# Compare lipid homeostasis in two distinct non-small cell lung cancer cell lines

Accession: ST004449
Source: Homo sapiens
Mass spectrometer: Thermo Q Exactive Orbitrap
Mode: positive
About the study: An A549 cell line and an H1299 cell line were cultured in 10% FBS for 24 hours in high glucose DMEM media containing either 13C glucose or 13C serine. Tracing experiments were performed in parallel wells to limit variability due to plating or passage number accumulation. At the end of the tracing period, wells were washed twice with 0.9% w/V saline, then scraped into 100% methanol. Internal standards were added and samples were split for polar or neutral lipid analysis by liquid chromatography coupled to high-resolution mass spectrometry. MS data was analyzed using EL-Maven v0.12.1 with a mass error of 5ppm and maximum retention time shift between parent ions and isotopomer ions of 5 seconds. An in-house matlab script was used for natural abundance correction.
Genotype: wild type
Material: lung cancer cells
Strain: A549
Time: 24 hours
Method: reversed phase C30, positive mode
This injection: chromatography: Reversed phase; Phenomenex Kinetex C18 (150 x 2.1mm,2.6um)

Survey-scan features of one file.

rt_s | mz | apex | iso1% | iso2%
1174 | 761.654 | 6.6e5 | - | -
1174 | 624.640 | 2.8e5 | - | -
1174 | 868.668 | 2.4e5 | - | -
1174 | 773.729 | 2.1e5 | - | -
1174 | 804.591 | 4.2e5 | 70 | -
1175 | 635.646 | 3.4e5 | - | -
1175 | 355.288 | 2.0e5 | - | -
1176 | 829.681 | 8.2e5 | - | -
1176 | 655.613 | 7.9e5 | 47 | -
1176 | 871.680 | 3.2e5 | 59 | -
1176 | 1044.958 | 2.9e5 | - | -
1177 | 811.704 | 3.7e5 | 62 | -
1177 | 1384.218 | 3.0e5 | 96 | -
1177 | 846.649 | 2.1e5 | - | -
1178 | 505.509 | 2.4e5 | - | -
1178 | 818.590 | 2.2e5 | - | -
1179 | 798.600 | 1.0e6 | 51 | 28
1179 | 791.734 | 2.6e5 | - | -
1179 | 478.388 | 2.1e5 | - | -
1180 | 554.551 | 5.8e5 | 39 | -
1180 | 484.270 | 2.3e5 | - | -
1180 | 805.640 | 4.4e5 | - | -
1180 | 998.924 | 3.8e5 | - | -
1180 | 828.649 | 2.9e5 | - | -
1180 | 450.285 | 2.4e5 | - | -
1180 | 758.599 | 2.1e5 | - | -
1181 | 727.715 | 5.4e5 | - | -
1181 | 715.598 | 3.8e5 | 69 | -
1181 | 807.648 | 3.3e5 | 51 | -
1181 | 831.656 | 2.5e5 | - | -
1181 | 762.526 | 2.0e5 | - | -
1182 | 735.594 | 1.2e6 | 36 | -
1182 | 752.556 | 9.5e5 | 46 | -
1182 | 802.631 | 8.0e5 | 48 | 28
1182 | 806.606 | 5.2e5 | 56 | -
1182 | 707.570 | 3.6e5 | - | -
1182 | 758.678 | 3.5e5 | - | -
1182 | 774.539 | 3.1e5 | - | -
1182 | 704.559 | 2.4e5 | - | -
1182 | 575.320 | 2.3e5 | - | -
1182 | 713.589 | 2.2e5 | - | -
1182 | 1282.127 | 1.9e5 | - | -
1182 | 828.791 | 1.9e5 | - | -
1183 | 741.612 | 5.5e5 | 61 | 81
1183 | 739.605 | 4.6e5 | 64 | -
1183 | 745.626 | 3.4e5 | - | -
1183 | 738.605 | 2.2e5 | - | -
1183 | 589.559 | 1.9e5 | - | -
1184 | 906.260 | 7.0e5 | 77 | 70
1185 | 749.747 | 5.6e5 | 51 | -
1185 | 773.656 | 4.1e5 | 43 | -
1185 | 342.299 | 2.2e5 | - | -
1185 | 825.685 | 2.0e5 | - | -
1185 | 695.644 | 2.0e5 | - | -
1185 | 614.571 | 1.9e5 | - | -
1186 | 615.566 | 3.3e5 | - | -
1186 | 806.644 | 2.2e5 | - | -
1186 | 694.496 | 2.0e5 | - | -
1186 | 848.653 | 4.1e5 | 56 | -
1186 | 802.572 | 2.6e5 | - | -
1187 | 783.604 | 2.9e5 | - | -
1187 | 756.636 | 2.9e5 | - | -
1187 | 646.635 | 2.1e5 | - | -
1189 | 822.638 | 5.4e5 | 69 | -
1189 | 432.274 | 3.7e5 | - | -
1189 | 709.580 | 2.2e5 | - | -
1190 | 710.713 | 1.0e6 | - | -
1190 | 782.650 | 3.7e5 | 69 | -
1190 | 788.672 | 3.1e5 | 65 | -
1191 | 704.658 | 1.0e6 | 18 | -
1191 | 737.606 | 4.0e5 | - | -
1191 | 754.739 | 2.7e5 | - | -
1192 | 1006.861 | 5.3e5 | - | -
1192 | 1311.190 | 2.4e5 | - | -
1192 | 829.679 | 7.9e5 | - | -
1192 | 383.204 | 2.0e5 | - | -
1193 | 801.684 | 6.8e5 | 35 | -
1193 | 847.293 | 4.6e5 | 60 | -
1193 | 846.291 | 4.1e5 | - | -
1193 | 738.745 | 2.6e5 | - | -
1195 | 722.749 | 5.0e5 | 52 | -
1195 | 1177.902 | 2.0e5 | - | -
1196 | 751.631 | 7.8e5 | - | -
1196 | 708.733 | 7.7e5 | 47 | -
1196 | 748.621 | 6.7e5 | - | -
1196 | 843.694 | 5.6e5 | - | -
1196 | 764.678 | 3.8e5 | - | -
1196 | 761.663 | 3.5e5 | - | -
1196 | 757.700 | 3.1e5 | - | -
1196 | 680.704 | 3.0e5 | - | -
1196 | 579.582 | 3.0e5 | - | -
1196 | 744.726 | 3.0e5 | - | -
1196 | 845.702 | 2.4e5 | - | -
1196 | 785.675 | 2.2e5 | - | -
1196 | 392.288 | 2.1e5 | - | -
1197 | 863.658 | 1.2e6 | 73 | -
1197 | 1338.251 | 8.3e5 | 94 | 57
1197 | 753.636 | 3.7e5 | - | -
1197 | 757.649 | 2.6e5 | - | -
1197 | 840.642 | 2.1e5 | - | -
1197 | 378.248 | 2.0e5 | - | -
1198 | 851.638 | 6.0e5 | 66 | 66
1198 | 839.678 | 4.7e5 | 59 | 77
1198 | 403.368 | 4.1e5 | - | -
1198 | 779.715 | 4.0e5 | 54 | -
1198 | 833.751 | 3.9e5 | - | -
1198 | 798.781 | 2.3e5 | - | -
1198 | 645.627 | 6.0e5 | - | -
1198 | 756.698 | 5.7e5 | - | -
1198 | 749.623 | 4.1e5 | - | -
1198 | 752.633 | 3.6e5 | - | -
1198 | 953.864 | 2.7e5 | - | -
1199 | 824.651 | 7.1e5 | 59 | -
1199 | 691.612 | 6.8e5 | 47 | -
1199 | 740.577 | 6.1e5 | 49 | -
1199 | 746.326 | 4.5e5 | - | -
1199 | 850.632 | 3.7e5 | - | -
1199 | 987.888 | 2.6e5 | - | -
1199 | 855.650 | 2.3e5 | - | -
1199 | 648.622 | 2.3e5 | - | -
1200 | 646.612 | 3.7e5 | 51 | -
1200 | 784.669 | 3.0e5 | - | -
1200 | 789.722 | 2.1e5 | - | -
1201 | 777.611 | 4.7e5 | 62 | 95
1201 | 1021.831 | 2.6e5 | 60 | -
1201 | 812.542 | 2.0e5 | - | -
1201 | 781.624 | 1.9e5 | - | -
1202 | 782.604 | 7.2e5 | 45 | -
1202 | 492.404 | 1.9e5 | - | -
1203 | 774.601 | 1.0e6 | 48 | 40
1203 | 800.617 | 6.6e5 | 42 | -
1203 | 828.791 | 6.4e5 | 76 | -
1203 | 830.694 | 4.2e5 | - | -
1203 | 785.616 | 3.5e5 | - | -
1203 | 741.706 | 2.8e5 | - | -
1204 | 845.672 | 8.9e5 | 71 | 87
1204 | 839.701 | 8.5e5 | 48 | 44
1204 | 828.689 | 4.1e5 | - | -
1204 | 850.668 | 3.0e5 | - | -
1204 | 857.714 | 2.8e5 | - | -
1204 | 842.662 | 1.1e6 | 59 | 62
1204 | 818.654 | 9.6e5 | - | -
1204 | 783.735 | 8.3e5 | 61 | -
1204 | 831.697 | 6.5e5 | - | -
1204 | 790.631 | 5.7e5 | - | -
1204 | 849.686 | 4.8e5 | 40 | -
1204 | 827.686 | 4.5e5 | - | -
1204 | 826.680 | 3.8e5 | - | -
1204 | 834.707 | 2.9e5 | 83 | 64
1204 | 895.690 | 2.8e5 | 75 | 75
1204 | 696.649 | 2.7e5 | - | -
1204 | 754.740 | 2.3e5 | - | -
1204 | 874.698 | 2.2e5 | - | -
1204 | 894.689 | 2.2e5 | - | -
1204 | 763.764 | 2.2e5 | - | -
1204 | 519.405 | 2.1e5 | - | -
1204 | 609.592 | 2.0e5 | - | -
1204 | 764.599 | 1.9e5 | - | -
1205 | 803.722 | 1.1e6 | 47 | 61
1205 | 817.650 | 1.0e6 | - | -
1205 | 795.649 | 4.4e5 | - | -
1205 | 980.278 | 3.7e5 | 79 | 107
1205 | 695.644 | 3.6e5 | - | -
1205 | 811.748 | 3.6e5 | - | -
1205 | 868.679 | 3.0e5 | 84 | -
1205 | 807.689 | 2.4e5 | - | -
1205 | 854.704 | 2.3e5 | - | -
1205 | 853.700 | 2.1e5 | - | -
1205 | 769.719 | 1.9e5 | - | -
1205 | 892.679 | 1.9e5 | - | -
1206 | 809.651 | 1.2e6 | 61 | 40
1206 | 740.700 | 6.1e5 | - | -
1206 | 807.736 | 5.1e5 | 53 | 65
1206 | 961.831 | 4.8e5 | 38 | -
1206 | 804.678 | 2.8e5 | - | -
1206 | 898.702 | 2.1e5 | - | -
1207 | 819.658 | 1.3e6 | 69 | -
1207 | 822.669 | 6.8e5 | 82 | 39
1207 | 824.618 | 6.3e5 | 78 | -
1207 | 833.703 | 4.4e5 | - | -
1207 | 794.644 | 4.3e5 | - | -
1207 | 873.695 | 3.2e5 | - | -
1207 | 825.680 | 3.0e5 | - | -
1207 | 812.706 | 2.7e5 | - | -
1207 | 1000.874 | 2.0e5 | - | -
1208 | 832.698 | 4.2e5 | - | -
1209 | 796.657 | 2.2e5 | - | -
1209 | 806.686 | 2.2e5 | - | -
1209 | 801.668 | 3.5e5 | 73 | -
1210 | 786.601 | 2.2e5 | - | -
1211 | 945.896 | 6.9e5 | 69 | -
1211 | 647.459 | 6.8e5 | - | -
1211 | 648.462 | 4.6e5 | - | -
1211 | 871.688 | 2.9e5 | 88 | -
1211 | 881.660 | 2.2e5 | - | -
1212 | 949.870 | 4.1e5 | 49 | -
1213 | 989.862 | 1.2e6 | 84 | 28
1213 | 1040.970 | 7.5e5 | 89 | -
1213 | 1161.909 | 6.3e5 | 73 | 32
1214 | 1264.116 | 5.0e5 | - | -
1214 | 1077.965 | 2.1e5 | - | -
1214 | 1082.998 | 1.9e5 | - | -
1215 | 837.680 | 1.0e6 | - | -
1215 | 1024.939 | 5.2e5 | 95 | -
1215 | 920.312 | 5.0e5 | 78 | -
1215 | 870.685 | 2.6e5 | - | -
1215 | 923.310 | 2.0e5 | - | -
1215 | 663.676 | 5.0e5 | 46 | -
1215 | 297.082 | 2.2e5 | - | -
1216 | 879.653 | 9.7e5 | - | -
1216 | 1364.194 | 2.0e5 | - | -
1217 | 838.684 | 4.9e5 | - | -
1217 | 1265.119 | 4.4e5 | - | -
1217 | 674.505 | 2.0e5 | - | -
1217 | 853.652 | 1.9e5 | - | -
1218 | 729.707 | 1.2e6 | - | -
1218 | 987.889 | 2.5e5 | - | -
1218 | 577.949 | 2.0e5 | - | -
1219 | 652.671 | 3.1e5 | - | -
1219 | 1027.913 | 2.5e5 | - | -
1220 | 729.670 | 8.5e5 | - | -
1220 | 897.655 | 3.1e5 | - | -
1220 | 1309.173 | 2.6e5 | - | -
1220 | 831.709 | 1.9e5 | - | -
1220 | 757.700 | 1.9e5 | - | -
1222 | 1055.299 | 3.5e5 | 93 | -
1222 | 1054.298 | 3.0e5 | - | -
1222 | 763.625 | 2.4e5 | - | -
1223 | 953.864 | 4.8e5 | 79 | -
1223 | 798.753 | 3.3e5 | - | -
1223 | 842.808 | 3.2e5 | 85 | -
1223 | 797.750 | 3.1e5 | - | -
1224 | 811.666 | 3.9e5 | 55 | -
1224 | 467.262 | 2.0e5 | - | -
1225 | 758.606 | 1.0e6 | 49 | 19
1225 | 784.621 | 2.4e5 | - | -
1225 | 846.651 | 2.1e5 | - | -
1226 | 484.269 | 2.2e5 | - | -
1226 | 784.668 | 2.1e5 | - | -
1226 | 1009.968 | 2.0e5 | - | -
1227 | 1366.209 | 4.1e5 | 71 | -
1227 | 507.351 | 3.9e5 | - | -
1227 | 619.527 | 3.4e5 | - | -
1228 | 579.535 | 7.4e5 | - | -
1228 | 580.538 | 4.6e5 | - | -
1228 | 981.901 | 4.6e5 | 77 | -
1228 | 643.604 | 4.4e5 | - | -
1228 | 614.572 | 3.9e5 | - | -
1228 | 832.756 | 2.3e5 | - | -
1228 | 378.248 | 2.0e5 | - | -
1228 | 824.671 | 2.0e5 | 78 | -
1229 | 850.674 | 1.1e6 | 47 | -
1229 | 856.696 | 6.8e5 | 55 | 77
1229 | 808.622 | 5.1e5 | 44 | -
1229 | 809.712 | 4.3e5 | 44 | -
1229 | 1283.160 | 4.1e5 | - | -
1229 | 646.611 | 2.3e5 | - | -
1229 | 1285.165 | 2.2e5 | - | -
1229 | 1339.220 | 2.0e5 | - | -
1230 | 1288.114 | 1.2e6 | 91 | 47
1230 | 820.715 | 1.0e6 | - | -
1230 | 838.726 | 9.7e5 | 68 | 76
1230 | 1325.205 | 9.1e5 | 90 | 41
1230 | 822.721 | 6.7e5 | - | -
1230 | 842.740 | 6.3e5 | 85 | 84
1230 | 846.752 | 6.0e5 | 78 | 82
1230 | 824.728 | 5.1e5 | - | -
1230 | 830.747 | 4.6e5 | - | -
1230 | 828.742 | 4.1e5 | - | -
1230 | 850.765 | 3.5e5 | 59 | 73
1230 | 815.735 | 2.9e5 | - | -
1230 | 873.750 | 2.7e5 | 89 | -
1230 | 1310.170 | 2.7e5 | - | -
1230 | 860.707 | 2.6e5 | - | -
1230 | 1305.091 | 2.0e5 | - | -
1231 | 805.698 | 7.0e5 | 45 | 53
1231 | 1297.174 | 5.5e5 | 95 | 46
1231 | 1291.222 | 4.3e5 | 96 | -
1232 | 813.724 | 3.2e5 | 46 | -
1233 | 804.695 | 5.9e5 | - | -
1233 | 1284.162 | 3.6e5 | - | -
1233 | 996.330 | 3.6e5 | - | -
1233 | 852.683 | 3.0e5 | - | -
1233 | 853.681 | 2.9e5 | - | -
1233 | 402.337 | 1.9e5 | - | -
1233 | 652.643 | 1.2e6 | 49 | 60
1233 | 650.636 | 1.1e6 | 52 | -
1233 | 660.669 | 8.1e5 | 44 | -
1233 | 632.626 | 7.2e5 | 54 | 109
1233 | 640.653 | 6.6e5 | 47 | -
1233 | 1005.857 | 6.5e5 | - | -
1233 | 642.660 | 5.9e5 | 41 | 77
1233 | 664.682 | 5.4e5 | - | -
1233 | 636.639 | 5.0e5 | - | -
1233 | 876.683 | 4.7e5 | - | -
1233 | 995.332 | 3.5e5 | - | -
1233 | 994.330 | 3.4e5 | - | -
1233 | 645.668 | 3.1e5 | - | -
1233 | 646.672 | 2.7e5 | - | -
1233 | 826.672 | 2.4e5 | - | -
1234 | 656.656 | 7.5e5 | 41 | 97
1234 | 662.677 | 6.9e5 | - | -
1234 | 823.667 | 4.5e5 | - | -
1234 | 672.613 | 2.8e5 | - | -
1234 | 450.285 | 2.2e5 | - | -
1235 | 722.750 | 7.7e5 | 37 | -
1235 | 582.582 | 4.7e5 | - | -
1236 | 756.734 | 7.8e5 | 56 | -
1236 | 740.700 | 5.8e5 | 46 | -
1236 | 770.750 | 3.3e5 | 51 | -
1236 | 831.657 | 2.8e5 | 81 | 73
1236 | 517.256 | 2.1e5 | - | -
1237 | 828.648 | 5.2e5 | 38 | 46
1237 | 754.717 | 3.6e5 | 71 | -
1237 | 891.690 | 2.1e5 | - | -
1237 | 877.687 | 2.0e5 | - | -
1238 | 1368.225 | 2.7e5 | 114 | -
1239 | 1161.909 | 5.9e5 | 82 | 38
1239 | 1025.937 | 5.7e5 | - | -
1239 | 949.869 | 3.7e5 | - | -
1239 | 1128.317 | 3.1e5 | 107 | 98
1239 | 616.643 | 2.2e5 | - | -
1239 | 1005.840 | 5.6e5 | - | -
1239 | 828.752 | 5.3e5 | - | -
1239 | 604.603 | 4.1e5 | 41 | -
1239 | 950.873 | 3.8e5 | - | -
1239 | 836.777 | 3.4e5 | - | -
1239 | 804.723 | 3.3e5 | - | -
1239 | 1024.939 | 3.2e5 | - | -
1239 | 622.613 | 2.6e5 | - | -
1239 | 1077.964 | 2.5e5 | - | -
1239 | 802.717 | 2.3e5 | - | -
1239 | 829.713 | 1.9e5 | - | -
1239 | 848.728 | 1.9e5 | - | -
1240 | 1011.917 | 1.1e6 | - | -
1240 | 822.731 | 9.2e5 | 68 | 82
1240 | 812.697 | 9.1e5 | - | -
1240 | 830.757 | 7.3e5 | - | -
1240 | 826.744 | 6.1e5 | - | -
1240 | 800.706 | 5.3e5 | - | -
1240 | 832.764 | 5.0e5 | - | -
1240 | 802.633 | 4.9e5 | 57 | 48
1240 | 840.698 | 4.4e5 | - | -
1240 | 794.687 | 3.7e5 | - | -
1240 | 565.519 | 3.5e5 | 56 | -
1240 | 626.627 | 3.1e5 | - | -
1240 | 834.676 | 2.8e5 | - | -
1240 | 810.743 | 2.7e5 | - | -
1240 | 623.617 | 2.5e5 | - | -
1240 | 636.661 | 2.2e5 | - | -
1240 | 852.744 | 2.1e5 | - | -
1241 | 610.577 | 5.5e5 | 58 | -
1241 | 846.725 | 2.1e5 | - | -
1241 | 850.739 | 1.9e5 | - | -
1242 | 853.753 | 2.5e5 | - | -
1242 | 896.709 | 2.4e5 | - | -
1243 | 1006.860 | 4.0e5 | - | -
1243 | 851.747 | 2.5e5 | - | -
1243 | 758.383 | 2.3e5 | - | -
1244 | 781.459 | 3.4e5 | - | -
1244 | 533.541 | 2.6e5 | - | -
1244 | 805.643 | 2.4e5 | 61 | -
1244 | 899.717 | 2.4e5 | - | -
1244 | 830.715 | 2.2e5 | - | -
1245 | 975.944 | 6.5e5 | 70 | 26
1245 | 845.730 | 4.7e5 | - | -
1245 | 774.357 | 3.2e5 | - | -
1245 | 863.697 | 3.1e5 | 75 | -
1245 | 466.380 | 1.9e5 | - | -
1245 | 852.647 | 4.4e5 | - | -
1245 | 847.735 | 2.6e5 | - | -
1245 | 565.083 | 2.4e5 | - | -
1246 | 884.743 | 1.9e5 | - | -
1247 | 624.629 | 9.7e5 | 43 | -
1247 | 856.662 | 2.7e5 | 66 | -
1247 | 654.651 | 2.6e5 | - | -
1247 | 855.660 | 2.4e5 | - | -
1247 | 927.734 | 2.3e5 | - | -
1247 | 923.720 | 2.3e5 | 76 | 107
1247 | 679.576 | 1.9e5 | - | -
1248 | 872.702 | 6.5e5 | - | -
1248 | 874.708 | 5.2e5 | - | -
1248 | 650.638 | 4.8e5 | - | -
1248 | 648.628 | 4.6e5 | - | -
1248 | 652.643 | 4.3e5 | - | -
1248 | 651.641 | 3.9e5 | - | -
1248 | 630.618 | 3.6e5 | - | -
1248 | 662.677 | 3.2e5 | 32 | -
1248 | 632.626 | 3.1e5 | - | -
1248 | 849.694 | 3.1e5 | - | -
1248 | 633.630 | 2.4e5 | - | -
1248 | 656.658 | 2.2e5 | - | -
1248 | 636.639 | 2.0e5 | - | -
1249 | 1340.224 | 2.8e5 | - | -
1249 | 1068.350 | 2.5e5 | 96 | -
1249 | 644.666 | 2.3e5 | 51 | -
1249 | 883.739 | 1.9e5 | - | -
1250 | 875.716 | 5.3e5 | 88 | 101
1250 | 1021.832 | 2.5e5 | - | -
1250 | 634.632 | 2.4e5 | - | -
